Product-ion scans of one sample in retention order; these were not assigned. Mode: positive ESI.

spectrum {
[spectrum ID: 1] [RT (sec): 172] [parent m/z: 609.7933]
167.0825 6.3
195.0776 6.3
196.0630 8.0
213.0887 4.5
215.1410 100.0
216.1433 10.6
217.1348 15.1
226.1563 5.9
244.1673 27.1
245.1325 4.7
245.1695 6.0
259.0765 5.4
277.0863 11.2
488.2881 12.5
}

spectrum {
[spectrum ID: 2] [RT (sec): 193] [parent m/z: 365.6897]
110.0740 64.2
112.0816 31.3
120.0840 62.6
129.1038 100.0
130.1062 29.3
136.0777 67.8
152.0779 42.9
156.0790 38.7
166.0882 32.2
167.0854 60.9
169.1369 32.9
183.1541 36.5
201.1273 42.7
244.1695 39.8
}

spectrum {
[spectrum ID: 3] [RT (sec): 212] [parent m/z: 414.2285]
84.0487 22.0
98.0633 22.8
120.0845 90.0
121.0874 17.6
126.0585 48.3
167.1227 41.7
181.1003 17.3
195.1180 54.6
209.0958 17.2
217.1389 98.0
218.1390 21.1
245.1277 83.7
342.1893 100.0
343.1917 23.4
}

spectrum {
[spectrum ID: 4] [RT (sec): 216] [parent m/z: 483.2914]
86.0979 7.7
126.0564 7.1
155.0834 8.5
167.1190 6.2
183.1512 34.6
195.1155 7.6
211.1469 28.5
215.1418 100.0
216.1450 11.2
230.1160 8.0
294.1832 8.5
308.2007 15.3
391.2382 11.9
409.2484 12.7
}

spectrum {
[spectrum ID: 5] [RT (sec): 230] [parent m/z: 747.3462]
129.1039 7.7
147.1149 12.1
217.1368 4.5
226.1574 10.4
229.1575 7.4
232.0678 6.0
244.1690 100.0
245.1710 13.4
326.2111 5.2
329.1206 4.7
357.1159 28.7
358.1171 4.4
504.1842 3.7
747.3466 62.8
}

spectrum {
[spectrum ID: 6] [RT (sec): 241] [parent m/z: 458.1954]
110.0718 13.7
116.0695 7.6
120.0809 15.1
129.1029 8.5
169.1324 9.1
183.1497 24.8
197.1281 8.4
199.1067 7.1
202.0546 21.9
212.0952 8.3
229.1545 100.0
230.1553 12.9
263.1387 21.7
360.1923 7.0
}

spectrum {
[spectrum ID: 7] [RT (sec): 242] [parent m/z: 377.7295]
84.0819 6.1
110.0716 6.3
129.1035 8.4
155.0822 6.7
169.1343 77.6
170.1375 11.2
195.1157 7.9
197.1292 100.0
198.1310 15.8
263.1404 21.4
294.1827 10.0
296.1972 46.8
297.1996 6.5
367.2698 6.1
}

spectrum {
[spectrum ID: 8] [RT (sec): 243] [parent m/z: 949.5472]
116.0707 6.8
197.1286 6.9
213.1246 100.0
214.1272 14.9
217.1361 5.5
245.1270 6.5
312.1915 5.5
340.1608 6.4
360.1933 5.9
440.2498 7.4
453.2470 8.9
638.3511 6.2
653.3641 14.0
654.3647 6.2
}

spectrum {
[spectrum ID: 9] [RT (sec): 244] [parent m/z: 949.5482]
116.0716 6.5
213.1252 100.0
214.1283 12.6
215.1369 6.1
229.1573 8.4
244.1301 6.5
245.1310 6.1
326.2064 10.3
340.1628 8.4
360.1950 6.5
440.2524 7.2
453.2498 7.7
638.3578 5.8
653.3648 12.6
}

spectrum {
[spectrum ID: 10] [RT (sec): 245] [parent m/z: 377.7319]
110.0717 20.2
120.0815 21.9
169.1346 78.1
183.1139 13.0
195.1129 14.0
195.1516 20.7
197.1302 100.0
198.1296 12.0
217.1367 11.6
237.1721 11.2
263.1420 11.8
282.1974 12.3
296.1988 49.3
297.1979 15.4
}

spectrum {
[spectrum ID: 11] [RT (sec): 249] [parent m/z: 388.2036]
110.0727 55.3
120.0838 49.0
129.1061 37.5
171.1534 55.6
177.1040 35.0
229.0992 39.3
282.0796 32.9
297.1459 100.0
300.0997 32.7
311.1430 42.6
320.1535 42.1
346.6791 53.4
369.1770 35.4
384.6733 34.0
}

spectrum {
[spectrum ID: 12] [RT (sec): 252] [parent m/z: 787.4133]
119.0821 16.1
169.1349 15.9
183.1490 11.6
197.1283 25.1
213.0869 12.0
215.1371 14.5
229.1552 21.5
230.1137 83.2
244.1292 14.3
245.1140 100.0
246.1176 14.6
296.1928 18.8
331.1613 29.2
344.1853 13.1
}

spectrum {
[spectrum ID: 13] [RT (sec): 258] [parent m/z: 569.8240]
120.0798 53.3
183.1477 69.6
199.1068 54.4
211.1447 49.3
217.1314 66.7
226.1174 40.1
227.1023 58.2
229.1535 78.6
243.1355 59.5
245.1180 100.0
342.1780 54.2
358.1971 49.6
455.2597 48.8
472.2859 63.5
}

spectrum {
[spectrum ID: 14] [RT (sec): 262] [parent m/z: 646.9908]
110.0714 49.3
120.0804 74.9
183.1494 45.8
195.1112 48.4
212.1390 41.1
226.1186 43.1
229.1532 84.1
266.1232 76.7
278.1470 45.8
296.1603 43.2
331.1592 77.1
363.1740 53.9
419.7144 56.9
428.2090 100.0
}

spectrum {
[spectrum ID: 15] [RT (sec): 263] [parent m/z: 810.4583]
169.1312 6.1
183.1475 6.2
200.1392 10.5
215.1380 7.3
229.1531 6.1
230.1128 10.7
263.1374 40.6
308.1915 6.0
325.1809 6.5
326.2047 6.2
360.1897 100.0
361.1910 26.5
409.2385 5.9
638.3464 5.5
}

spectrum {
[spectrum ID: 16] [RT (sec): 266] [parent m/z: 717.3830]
120.0799 11.7
169.1331 35.4
197.1276 11.7
245.1126 100.0
246.1160 11.1
310.1382 25.4
342.1792 15.7
381.2108 27.4
409.2057 47.4
410.2076 13.1
455.2614 18.6
508.2735 29.6
583.3198 39.4
584.3226 14.6
}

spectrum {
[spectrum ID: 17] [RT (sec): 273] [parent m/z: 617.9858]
110.0715 17.5
120.0808 22.1
147.0768 25.5
211.1443 24.0
229.1548 19.5
235.1190 17.9
244.1303 100.0
245.1296 20.8
266.1245 22.3
278.1483 19.0
296.1599 19.5
341.1834 61.7
342.1837 21.0
419.7191 17.5
}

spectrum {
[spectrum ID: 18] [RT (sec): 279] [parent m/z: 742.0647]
129.1003 35.7
155.1195 56.4
183.1503 66.3
200.1380 100.0
201.1250 41.9
211.1472 82.1
215.1395 45.4
229.1565 86.5
230.1136 38.3
231.1255 35.3
244.1292 50.4
245.1147 38.5
666.0222 40.7
740.3979 40.3
}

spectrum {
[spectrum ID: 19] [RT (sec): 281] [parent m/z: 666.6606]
120.0815 51.9
147.0762 37.4
183.1490 36.3
213.0872 75.5
244.1280 97.9
245.1325 32.4
278.1512 33.2
326.1692 43.2
341.1818 100.0
388.1738 29.7
455.2129 72.4
456.2186 30.8
540.2998 45.7
568.2942 39.2
}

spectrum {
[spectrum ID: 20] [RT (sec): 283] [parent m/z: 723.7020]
120.0816 61.9
195.1176 39.5
199.1048 35.0
205.1188 82.8
212.1415 38.9
215.1394 40.0
226.1195 57.2
229.1550 65.9
269.1064 47.2
278.1501 51.5
323.1746 74.3
351.2098 42.6
527.2828 100.0
673.8422 37.0
}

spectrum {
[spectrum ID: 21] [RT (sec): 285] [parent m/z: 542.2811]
116.0701 78.1
136.0754 92.5
138.1276 100.0
155.0819 67.5
183.1511 77.1
213.0868 89.0
217.1345 47.1
229.1562 90.6
233.1394 60.3
284.1630 65.8
285.1976 86.8
312.1566 41.3
337.2243 43.6
358.1859 44.6
}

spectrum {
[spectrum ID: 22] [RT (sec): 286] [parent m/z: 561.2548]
110.0726 24.4
116.0708 27.5
229.1586 25.8
391.6822 24.6
394.1991 34.1
430.6930 28.5
441.2184 19.9
441.7200 35.3
455.2077 25.1
499.2320 19.7
525.2642 100.0
525.7605 34.0
539.7614 21.3
561.2570 62.4
}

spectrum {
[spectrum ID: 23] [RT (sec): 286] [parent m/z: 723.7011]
120.0813 53.9
205.1196 70.5
226.1207 96.8
229.1574 63.2
235.1204 51.2
269.1093 82.4
323.1696 65.9
367.2261 46.3
380.1765 53.4
397.1671 62.0
471.2453 46.3
485.2394 48.3
527.2841 100.0
528.2897 52.9
}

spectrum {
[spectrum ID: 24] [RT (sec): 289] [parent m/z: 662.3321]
110.0730 23.7
130.0489 15.1
147.0764 26.7
195.1127 16.7
235.1176 24.4
244.1297 100.0
245.1341 17.6
269.1049 21.8
341.1811 90.1
342.1807 25.1
363.1746 21.1
380.1665 19.9
397.1683 19.6
485.2395 26.3
}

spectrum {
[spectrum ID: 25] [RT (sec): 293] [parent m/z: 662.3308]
147.0759 18.8
195.1114 16.7
227.0999 13.0
235.1190 32.1
244.1295 78.1
245.1282 41.2
269.1072 36.0
278.1444 19.8
296.1628 27.9
341.1821 100.0
342.1830 23.0
367.2328 15.2
395.2284 19.5
397.1597 20.0
}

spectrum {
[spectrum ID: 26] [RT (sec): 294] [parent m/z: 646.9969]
110.0720 31.6
120.0811 57.9
155.0924 27.5
167.1164 27.1
195.1147 33.9
226.1191 37.8
235.1206 39.6
266.1253 29.1
296.1610 40.3
331.1609 70.7
363.1737 55.2
395.2278 25.4
419.7233 27.5
428.2115 100.0
}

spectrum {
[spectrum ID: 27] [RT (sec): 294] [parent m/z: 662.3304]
110.0703 27.0
120.0809 18.9
181.0978 18.4
183.1490 23.6
229.1543 22.9
244.1292 100.0
245.1302 17.8
266.1234 21.7
269.1054 29.2
278.1505 18.5
341.1826 98.1
363.1769 32.6
397.1648 26.8
485.7414 19.7
}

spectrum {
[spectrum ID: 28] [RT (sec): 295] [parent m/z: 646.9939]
110.0718 23.5
120.0811 61.6
195.1125 34.6
226.1188 25.3
235.1167 36.7
266.1248 39.1
278.1489 38.3
296.1593 27.3
331.1619 38.5
363.1791 39.5
395.2296 28.9
428.2144 100.0
429.2161 26.1
616.8254 28.0
}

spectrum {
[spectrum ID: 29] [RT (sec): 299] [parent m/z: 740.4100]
173.0932 14.9
175.0891 13.9
183.1501 14.4
211.1435 20.0
229.1539 17.2
230.1115 18.5
231.1197 13.6
245.1139 19.2
263.1379 14.6
326.2016 31.7
540.2888 16.5
575.3367 15.1
738.4060 21.9
740.4105 100.0
}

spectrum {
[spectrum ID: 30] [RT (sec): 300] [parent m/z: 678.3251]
116.0686 12.6
183.1488 47.2
211.1445 47.6
226.1163 9.5
229.1535 15.3
258.0515 10.0
266.1278 10.0
323.1699 12.1
325.1293 100.0
326.1320 14.7
326.2105 11.7
353.1219 52.0
527.2755 12.0
628.2945 9.5
}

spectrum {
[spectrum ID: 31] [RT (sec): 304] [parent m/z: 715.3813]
120.0793 30.8
126.0542 20.6
197.1627 20.4
201.1235 23.8
213.1206 28.6
229.1365 31.5
245.1318 19.1
263.1402 59.6
314.1695 20.9
360.1915 100.0
361.1961 39.4
600.2617 19.7
698.3712 19.5
715.3771 21.3
}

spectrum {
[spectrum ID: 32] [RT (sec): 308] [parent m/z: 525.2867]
87.0412 11.2
110.0715 34.3
129.1041 16.0
136.0808 15.6
197.1389 12.2
217.1216 16.9
264.1114 16.9
269.1093 13.2
317.2499 12.9
359.1263 12.4
407.1588 11.4
436.7204 11.5
444.1878 12.2
525.2860 100.0
}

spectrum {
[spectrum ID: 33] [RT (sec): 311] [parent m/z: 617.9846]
110.0719 24.9
120.0800 37.7
147.0776 28.3
235.1175 40.9
244.1292 100.0
245.1324 25.3
266.1238 39.4
278.1511 29.0
296.1607 25.8
341.1800 90.1
363.1787 35.5
395.2274 17.9
468.2439 21.5
500.2298 19.4
}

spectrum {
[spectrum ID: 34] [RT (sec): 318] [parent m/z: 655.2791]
85.0628 12.6
129.1054 25.0
213.1283 15.3
229.1504 15.9
244.1309 14.3
263.1436 12.6
266.1198 17.9
282.1578 18.2
363.1796 17.2
406.2096 14.6
445.2535 14.1
457.4622 14.6
521.2187 12.6
655.2762 100.0
}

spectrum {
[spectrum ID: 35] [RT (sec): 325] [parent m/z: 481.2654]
79.0566 9.5
87.0520 8.8
110.0720 18.3
125.0065 9.2
146.0647 12.2
152.0282 8.7
227.9279 11.3
273.1385 8.4
285.0798 8.5
323.2224 8.4
326.2170 10.7
352.0826 8.6
399.1169 9.1
481.2627 100.0
}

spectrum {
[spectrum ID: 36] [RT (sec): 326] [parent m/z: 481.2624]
86.1088 8.5
87.0521 8.4
110.0735 7.7
129.1000 10.0
136.0754 14.6
152.0597 7.7
171.0773 8.0
172.0972 14.5
196.1085 9.6
212.0880 11.1
279.7144 9.1
376.2147 7.9
406.4201 9.5
481.2586 100.0
}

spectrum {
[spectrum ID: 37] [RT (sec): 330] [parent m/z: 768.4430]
211.0241 3.0
454.1573 3.8
469.2291 6.5
486.2302 4.3
554.2438 4.8
568.3292 6.8
569.3352 6.4
622.3262 3.8
650.3300 10.1
651.3332 4.5
750.4270 6.9
751.4263 4.0
766.4504 12.3
768.4421 100.0
}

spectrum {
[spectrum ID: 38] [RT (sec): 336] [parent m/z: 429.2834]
106.1090 7.4
130.0909 12.6
133.0665 16.5
137.1165 7.1
172.1019 6.4
174.0859 7.9
212.0710 6.8
245.0307 7.6
252.1954 8.8
285.1366 6.8
285.1748 6.4
387.2299 6.9
399.2793 6.7
429.2829 100.0
}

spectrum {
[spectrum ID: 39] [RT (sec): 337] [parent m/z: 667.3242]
120.0837 8.5
172.0993 8.2
184.1006 6.6
213.0658 6.0
244.1275 8.2
263.1415 6.5
264.1144 77.3
265.1153 13.7
292.1077 100.0
293.1085 25.3
341.1820 9.8
375.3947 7.0
437.2058 7.1
439.1894 7.3
}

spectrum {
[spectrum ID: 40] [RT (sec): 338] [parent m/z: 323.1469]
86.0666 10.2
88.0772 9.4
91.0552 9.4
109.1010 9.2
135.0759 11.5
154.1384 9.1
167.0870 9.1
199.0484 9.2
251.1224 17.6
271.0891 9.7
285.1671 9.7
295.2101 10.0
308.0263 12.5
323.1469 100.0
}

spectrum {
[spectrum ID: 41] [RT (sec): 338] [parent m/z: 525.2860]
110.0707 10.8
155.0945 6.3
172.1011 6.0
203.1810 5.9
205.2063 6.4
211.1776 5.9
217.1170 6.7
236.1424 6.0
249.0049 6.1
286.1380 7.2
309.0995 7.7
363.6757 6.4
505.0486 6.2
525.2876 100.0
}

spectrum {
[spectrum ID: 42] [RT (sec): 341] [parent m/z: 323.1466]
84.0781 14.2
86.0980 13.3
91.0533 12.9
110.0707 14.7
148.0788 11.8
156.1166 12.1
197.0857 20.5
207.9978 13.1
225.1127 12.8
251.1259 26.8
260.0158 22.6
270.6998 12.4
285.1638 12.1
323.1451 100.0
}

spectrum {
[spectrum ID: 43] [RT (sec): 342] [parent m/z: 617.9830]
120.0814 29.7
147.0786 22.0
155.0953 22.1
211.1459 28.0
213.1175 18.5
244.1289 100.0
266.1225 28.6
296.1600 19.6
341.1761 60.4
393.9747 20.3
413.9738 23.7
419.7206 26.9
420.2222 23.9
540.0017 24.6
}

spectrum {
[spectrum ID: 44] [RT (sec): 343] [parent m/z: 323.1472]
45.9552 12.3
86.0980 11.5
98.9903 11.3
147.0333 13.4
163.1296 19.2
179.0012 12.1
191.0206 11.8
191.0453 11.5
215.0958 14.7
221.0749 13.4
251.1218 31.8
299.0939 18.6
313.2196 11.1
323.1470 100.0
}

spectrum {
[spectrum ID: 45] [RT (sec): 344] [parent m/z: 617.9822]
110.0721 77.1
120.0808 51.6
147.0736 43.3
155.0925 29.8
235.1214 34.1
244.1296 100.0
259.1366 25.0
296.1560 31.5
341.1825 84.4
342.1855 31.5
395.2276 39.0
540.0071 27.2
573.3120 27.8
607.8221 27.4
}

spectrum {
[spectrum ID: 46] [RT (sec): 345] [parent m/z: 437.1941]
83.0616 21.1
102.0594 20.8
110.0718 40.2
120.0850 29.2
129.1045 46.8
172.0973 23.7
181.1003 22.3
209.0972 20.8
225.1439 27.7
231.1232 25.7
269.1113 21.7
345.1535 22.5
392.2109 22.8
437.1949 100.0
}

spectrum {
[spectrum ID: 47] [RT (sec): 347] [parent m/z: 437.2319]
98.9882 9.8
136.0827 9.4
172.0956 8.9
213.0593 10.2
215.0631 10.4
224.0431 11.4
235.1200 9.4
245.1295 8.8
263.1227 13.4
281.1597 9.5
294.1570 9.4
308.1313 8.9
359.6645 8.8
437.2349 100.0
}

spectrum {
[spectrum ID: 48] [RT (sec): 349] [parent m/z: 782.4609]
129.1021 7.4
166.0658 6.4
227.1213 7.7
230.1250 6.8
339.4126 6.6
352.4183 6.4
500.2532 7.2
583.6637 6.4
664.3621 7.7
666.3781 9.5
729.0103 7.0
734.2849 7.1
780.4664 10.4
782.4584 100.0
}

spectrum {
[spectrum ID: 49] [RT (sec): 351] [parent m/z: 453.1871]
130.8447 12.4
134.0718 13.0
136.0676 12.2
162.0962 15.1
171.1253 11.7
187.0629 11.4
211.1485 11.0
216.1384 11.1
226.2510 16.9
319.1155 12.4
336.1827 13.6
436.1927 11.1
451.2159 14.6
453.1887 100.0
}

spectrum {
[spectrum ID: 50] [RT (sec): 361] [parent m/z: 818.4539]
86.0941 4.7
120.0825 4.5
129.1020 5.6
341.1886 5.5
406.2523 4.4
457.2525 4.8
519.2561 6.1
524.2075 4.2
551.5059 4.2
551.5576 4.5
567.3356 4.7
646.9485 4.4
816.4600 10.3
818.4571 100.0
}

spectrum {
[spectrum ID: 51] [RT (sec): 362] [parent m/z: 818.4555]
171.1141 5.5
287.1880 5.4
340.9524 5.6
355.1963 5.5
407.1869 5.8
478.2355 5.7
520.2374 7.0
520.5145 5.6
575.2230 5.8
586.7411 5.9
592.5334 6.5
645.9839 5.4
734.4788 5.4
818.4569 100.0
}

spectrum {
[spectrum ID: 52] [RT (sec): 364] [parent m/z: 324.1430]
82.1042 7.4
116.9745 6.3
140.0497 13.1
152.1117 6.5
167.0607 80.5
168.0648 29.2
185.0723 100.0
186.0749 8.9
194.0803 7.0
195.0528 14.5
212.0830 16.7
213.0675 42.3
280.1437 44.5
281.1478 14.4
}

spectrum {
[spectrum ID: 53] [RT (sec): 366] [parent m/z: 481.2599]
83.0851 11.7
116.0689 10.5
127.1155 10.2
129.1021 15.8
172.0992 33.3
195.1387 12.1
256.3097 10.5
280.8099 11.4
299.2608 12.2
308.1208 10.7
315.0445 10.8
364.1837 11.1
479.2574 10.7
481.2627 100.0
}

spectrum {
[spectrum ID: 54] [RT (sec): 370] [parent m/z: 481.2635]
86.0991 8.8
104.1100 10.1
109.1052 8.5
130.0866 7.5
172.0962 23.8
186.1037 8.6
195.0034 9.7
218.1146 7.9
254.1081 9.7
272.1572 8.6
285.2422 22.3
327.0039 8.3
433.1432 7.8
481.2625 100.0
}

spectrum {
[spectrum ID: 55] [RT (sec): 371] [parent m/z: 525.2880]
133.8291 9.7
152.1680 9.0
172.0997 10.4
210.8774 10.6
216.0440 8.6
245.1369 9.0
309.2046 10.9
362.0742 8.7
376.1935 8.6
379.9922 9.7
403.7010 8.8
414.7307 9.0
473.1937 8.8
525.2885 100.0
}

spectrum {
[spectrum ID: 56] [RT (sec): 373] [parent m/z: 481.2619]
84.0810 11.3
94.0671 11.9
117.0432 11.6
160.9897 12.4
172.0957 23.9
178.9905 10.8
184.0601 13.5
325.0690 15.6
337.0984 16.1
340.9377 11.7
376.9640 10.8
403.1617 12.5
409.8586 10.8
481.2577 100.0
}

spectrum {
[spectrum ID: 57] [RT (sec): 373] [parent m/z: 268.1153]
98.9745 50.6
101.0653 43.1
105.0492 46.9
110.0875 45.0
111.0852 42.5
121.1067 43.8
134.9791 45.0
141.0716 74.4
147.1202 58.1
158.1913 100.0
165.1401 40.6
170.0940 53.1
176.0246 45.6
263.1224 54.4
}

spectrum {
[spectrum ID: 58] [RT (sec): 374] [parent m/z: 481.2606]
97.1028 12.6
101.0579 8.4
156.0969 10.8
172.0947 14.2
187.1095 8.5
235.0839 8.7
245.0842 8.6
253.1537 9.0
255.1022 12.8
313.3888 9.2
314.9285 9.1
365.2016 8.7
468.1913 9.6
481.2609 100.0
}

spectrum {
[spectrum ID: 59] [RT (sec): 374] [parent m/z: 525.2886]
53.0557 8.8
84.9528 9.6
119.0866 8.9
172.0934 16.7
180.0827 8.8
254.0977 12.4
267.1164 11.9
307.7419 9.3
337.1077 20.9
355.1931 14.7
386.1590 11.0
483.2439 10.3
523.2808 13.2
525.2917 100.0
}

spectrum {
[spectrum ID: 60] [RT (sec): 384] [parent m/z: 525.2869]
130.0880 12.8
136.0668 12.2
141.0676 10.8
244.9536 10.4
281.0970 11.3
285.1295 12.5
294.1699 12.0
311.1898 10.2
317.0593 10.5
354.1301 10.2
366.1901 11.9
485.2651 10.4
523.3629 11.6
525.2899 100.0
}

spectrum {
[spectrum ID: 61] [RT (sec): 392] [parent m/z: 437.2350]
110.0690 8.6
129.1048 8.3
164.9173 8.5
170.0969 11.1
176.0262 8.3
198.1247 8.3
213.1124 7.6
218.9644 8.4
325.9201 8.0
335.2299 9.7
337.1215 8.8
410.1539 7.9
435.3125 7.8
437.2366 100.0
}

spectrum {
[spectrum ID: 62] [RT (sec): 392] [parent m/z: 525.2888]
84.0794 10.5
89.0615 6.0
110.0760 6.3
152.1096 5.9
172.0964 8.0
230.1156 5.6
247.1813 6.0
259.0676 5.6
275.1503 7.1
301.2113 5.6
327.1917 5.7
425.1475 5.8
428.0461 6.7
525.2888 100.0
}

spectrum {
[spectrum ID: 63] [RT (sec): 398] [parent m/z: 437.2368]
86.0963 7.3
148.0428 7.4
160.0834 8.8
211.9934 7.7
248.7670 7.1
264.0857 7.4
269.1099 7.4
275.1121 10.3
290.0794 7.8
300.1220 7.0
323.0872 7.8
344.9177 7.8
392.1117 7.1
437.2352 100.0
}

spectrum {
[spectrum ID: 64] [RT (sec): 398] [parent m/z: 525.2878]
87.0488 8.3
147.0359 10.6
163.1690 8.6
165.8972 8.1
172.0942 17.4
186.1104 7.9
211.0974 7.7
258.1147 7.9
285.1374 8.2
294.0881 8.3
369.2625 8.6
426.0327 7.8
523.2720 9.0
525.2883 100.0
}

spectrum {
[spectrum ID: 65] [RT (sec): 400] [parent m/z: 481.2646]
113.9671 8.9
128.0364 13.5
172.0979 13.0
181.0418 11.0
196.0478 9.1
251.1051 8.5
265.1873 11.0
278.9051 10.8
286.1554 8.6
317.6968 8.5
326.2212 9.1
368.1022 8.7
479.2412 12.9
481.2650 100.0
}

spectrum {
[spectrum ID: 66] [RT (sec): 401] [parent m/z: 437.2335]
95.0609 8.6
114.8879 7.4
172.0702 7.4
175.9298 7.7
175.9562 8.0
235.1756 12.2
241.0680 7.9
264.0115 7.5
269.1393 7.1
309.0758 6.8
322.2019 7.6
385.0587 7.1
435.2267 7.5
437.2369 100.0
}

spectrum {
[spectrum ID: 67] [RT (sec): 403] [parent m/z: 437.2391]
90.8944 11.3
124.0598 10.9
132.1036 10.3
136.9334 10.9
158.0836 11.5
172.9608 11.5
181.0475 10.1
278.2289 9.8
311.0785 11.0
350.1584 11.7
368.2022 10.0
371.1681 13.5
380.8388 10.4
437.2390 100.0
}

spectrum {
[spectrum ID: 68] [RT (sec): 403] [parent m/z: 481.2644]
93.0581 7.9
149.0971 7.0
164.1025 7.0
172.0984 22.3
229.0406 6.8
240.0934 7.4
270.0276 7.0
291.2018 8.2
338.9931 7.1
401.8434 7.4
411.7944 7.0
422.1570 6.8
479.3424 6.8
481.2642 100.0
}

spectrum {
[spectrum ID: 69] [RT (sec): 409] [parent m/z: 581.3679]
172.0966 12.7
180.1286 9.8
199.0212 9.4
216.2171 9.5
223.0871 9.8
312.2014 9.5
315.1958 10.5
339.1212 10.6
345.1873 8.7
352.8640 8.7
354.2694 9.9
424.9634 8.8
567.3102 9.3
581.3668 100.0
}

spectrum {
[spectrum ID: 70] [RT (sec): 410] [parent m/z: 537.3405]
86.0983 8.0
110.8798 9.0
152.8781 7.8
160.1014 7.7
164.9314 10.6
172.0963 10.4
217.1008 7.9
244.1492 8.0
263.1085 7.8
269.1660 8.5
293.1635 7.7
447.6656 7.6
482.8174 7.8
537.3386 100.0
}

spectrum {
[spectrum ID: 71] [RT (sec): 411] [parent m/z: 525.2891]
125.1337 7.6
136.0602 7.3
175.1165 7.0
182.0278 7.0
235.0572 7.3
270.1877 7.0
279.1404 8.3
281.0478 7.1
315.1165 7.4
335.2152 10.2
393.2353 7.0
438.2257 6.9
523.2612 7.0
525.2920 100.0
}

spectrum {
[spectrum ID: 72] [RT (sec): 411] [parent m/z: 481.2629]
149.1360 7.8
161.0308 8.3
172.0959 13.7
212.1503 7.4
235.1365 7.4
249.1369 7.3
252.1209 6.9
254.1018 8.8
272.2042 6.9
313.2808 15.2
467.1955 7.0
478.2725 8.2
479.2760 11.2
481.2647 100.0
}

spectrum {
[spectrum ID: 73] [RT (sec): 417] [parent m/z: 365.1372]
82.9460 11.9
93.0725 10.8
111.9729 9.8
129.1004 9.9
158.0404 10.8
181.0226 11.3
184.1148 11.3
188.1311 17.3
209.1382 10.2
278.8890 10.5
319.1326 10.2
319.2370 10.2
363.1614 12.5
365.1372 100.0
}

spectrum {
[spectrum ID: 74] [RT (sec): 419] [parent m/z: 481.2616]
116.0714 6.0
135.1226 9.2
154.0329 7.0
172.1006 6.7
186.1188 9.3
205.0817 6.0
207.0306 6.0
215.0728 6.5
229.1347 7.4
342.1734 6.2
370.2416 6.4
477.2163 6.1
479.2544 14.8
481.2639 100.0
}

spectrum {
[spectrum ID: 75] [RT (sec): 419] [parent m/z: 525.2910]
105.0698 6.6
120.0803 6.1
163.1120 6.5
201.1129 6.4
228.1118 6.4
230.1609 7.4
240.0816 6.5
269.1460 6.6
295.1668 6.4
312.1800 9.2
331.1057 7.8
391.1524 6.6
523.2752 7.8
525.2894 100.0
}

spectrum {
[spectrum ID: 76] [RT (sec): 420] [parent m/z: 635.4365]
110.0692 10.0
172.0967 11.2
175.0350 8.0
199.1083 7.6
221.0020 9.5
296.1242 8.1
316.1938 7.9
339.2313 7.8
365.1331 28.3
453.0020 7.8
456.1976 7.8
569.3248 8.7
633.4434 9.9
635.4362 100.0
}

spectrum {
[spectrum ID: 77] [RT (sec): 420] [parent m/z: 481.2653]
93.0064 10.0
140.0720 13.1
147.0243 10.0
156.0925 12.1
211.1440 14.1
227.2123 11.6
313.2633 8.8
347.0363 8.8
368.1682 9.7
421.1533 9.1
448.4400 9.4
458.4081 9.0
479.2743 10.0
481.2633 100.0
}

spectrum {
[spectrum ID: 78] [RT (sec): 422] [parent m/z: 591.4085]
160.1317 6.9
189.0950 6.8
226.9607 6.5
254.1010 10.1
269.0259 6.5
295.2116 6.7
301.1394 6.3
307.2237 9.9
320.2397 7.5
325.2320 8.5
385.2118 6.3
410.9400 6.7
529.1696 6.4
591.4102 100.0
}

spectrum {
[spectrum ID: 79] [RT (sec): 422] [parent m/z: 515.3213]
116.0352 8.4
147.1256 12.9
188.1504 8.9
189.1296 10.0
201.9033 8.8
207.1367 18.0
234.1570 10.3
244.9793 8.3
281.1614 10.5
310.2029 8.3
371.1646 13.3
406.8481 8.8
459.2341 11.7
515.3215 100.0
}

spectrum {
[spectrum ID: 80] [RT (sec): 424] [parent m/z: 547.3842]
87.0454 12.9
109.1057 10.0
123.1207 10.8
134.8803 10.2
159.0343 10.1
164.9211 11.1
179.1377 10.4
295.1024 10.5
303.1331 10.5
309.0766 10.2
310.2729 9.5
333.1422 10.5
435.2134 10.4
547.3830 100.0
}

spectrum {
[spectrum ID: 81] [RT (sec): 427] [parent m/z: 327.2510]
91.0537 10.9
99.0500 12.2
119.0891 13.8
143.0504 14.5
144.0769 11.3
161.0283 12.2
165.1304 11.6
170.9771 12.7
218.0831 12.0
241.1611 12.2
275.8138 10.9
285.1918 10.9
325.2140 12.3
327.2487 100.0
}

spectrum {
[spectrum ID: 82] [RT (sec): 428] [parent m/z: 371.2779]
79.0587 11.0
93.0715 14.9
95.0475 8.7
104.0657 9.4
151.0110 9.0
159.0743 8.7
172.1044 9.9
235.0815 8.3
238.2251 8.8
280.0356 8.4
293.2474 9.0
301.1423 8.3
306.1826 7.9
371.2791 100.0
}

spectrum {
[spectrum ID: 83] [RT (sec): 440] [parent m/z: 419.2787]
84.0449 8.2
84.9588 7.7
142.0678 8.1
150.0553 7.2
192.9135 7.8
197.0827 7.1
200.0490 7.6
200.1305 8.8
211.0833 7.2
284.0182 8.7
301.1807 13.1
328.3041 7.2
349.2069 8.0
419.2767 100.0
}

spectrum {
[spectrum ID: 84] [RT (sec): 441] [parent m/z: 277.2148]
59.9469 4.3
91.1238 5.6
107.0681 5.0
119.9367 4.6
121.0287 13.9
121.1042 4.4
129.0848 5.8
133.1201 5.0
135.1182 4.2
136.9335 4.1
149.0246 100.0
150.0261 18.7
168.9843 4.2
269.0619 4.4
}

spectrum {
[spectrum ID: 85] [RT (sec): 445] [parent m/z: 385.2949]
82.9426 11.1
87.0418 10.1
103.9686 11.2
112.9978 9.6
137.0616 10.9
181.0506 10.1
191.0053 10.8
191.1124 10.3
231.0732 9.6
259.0300 10.1
263.0219 12.3
339.2208 10.1
341.2117 10.1
385.2949 100.0
}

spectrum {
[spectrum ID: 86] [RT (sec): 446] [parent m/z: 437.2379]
97.9493 11.8
133.1064 11.5
149.0294 11.1
151.0112 11.9
172.0976 25.2
200.0661 11.0
213.0849 12.3
282.8004 10.6
325.1391 10.8
354.8614 10.6
371.1569 11.3
373.1935 10.5
435.2212 12.7
437.2374 100.0
}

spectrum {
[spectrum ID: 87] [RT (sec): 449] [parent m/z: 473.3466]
85.1017 11.0
165.0643 8.9
169.1319 8.0
172.0943 12.1
212.9129 8.0
215.0414 8.5
231.1086 8.2
234.1565 8.2
249.1132 9.8
251.0307 8.4
285.9046 8.6
363.1286 9.2
363.1833 9.3
473.3467 100.0
}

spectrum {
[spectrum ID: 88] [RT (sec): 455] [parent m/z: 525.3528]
118.0979 4.7
172.1031 4.8
214.0091 4.3
214.1007 4.3
240.0774 4.6
254.1120 7.0
307.1788 4.6
313.2030 5.2
326.9518 4.8
400.3911 4.6
419.6946 5.2
445.2680 6.0
505.3555 4.6
525.3538 100.0
}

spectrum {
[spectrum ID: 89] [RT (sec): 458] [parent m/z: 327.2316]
95.0864 5.9
98.0733 5.7
108.0907 8.6
111.0411 5.7
121.1043 5.2
122.0731 5.6
126.1030 8.6
141.0723 5.7
158.1932 5.2
163.1670 5.2
173.0473 7.0
214.1791 6.0
315.8194 5.9
327.2305 100.0
}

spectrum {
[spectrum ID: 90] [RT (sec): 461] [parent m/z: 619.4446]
148.9010 4.0
154.0088 4.5
288.9513 4.2
295.2123 3.9
302.8051 4.2
333.9566 4.1
366.1389 4.2
376.2508 4.1
422.8979 3.9
455.9898 7.6
539.8557 4.6
540.0071 13.0
558.0295 6.6
619.4430 100.0
}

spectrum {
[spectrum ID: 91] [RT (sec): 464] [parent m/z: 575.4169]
84.0487 5.8
107.0517 5.6
118.9723 5.8
156.0803 6.7
167.0701 7.2
184.2016 6.1
184.9214 5.5
191.0328 6.7
217.0896 5.7
247.2062 5.6
301.1413 6.4
464.2226 6.3
573.6833 5.6
575.4153 100.0
}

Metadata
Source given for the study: environmental samples
Instrument: maXis
Preparation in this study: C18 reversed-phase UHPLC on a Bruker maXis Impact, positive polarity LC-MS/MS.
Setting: cave
Material: bacterial isolate
Dataset: Cave Bacteria Metabolic Profiling
MassIVE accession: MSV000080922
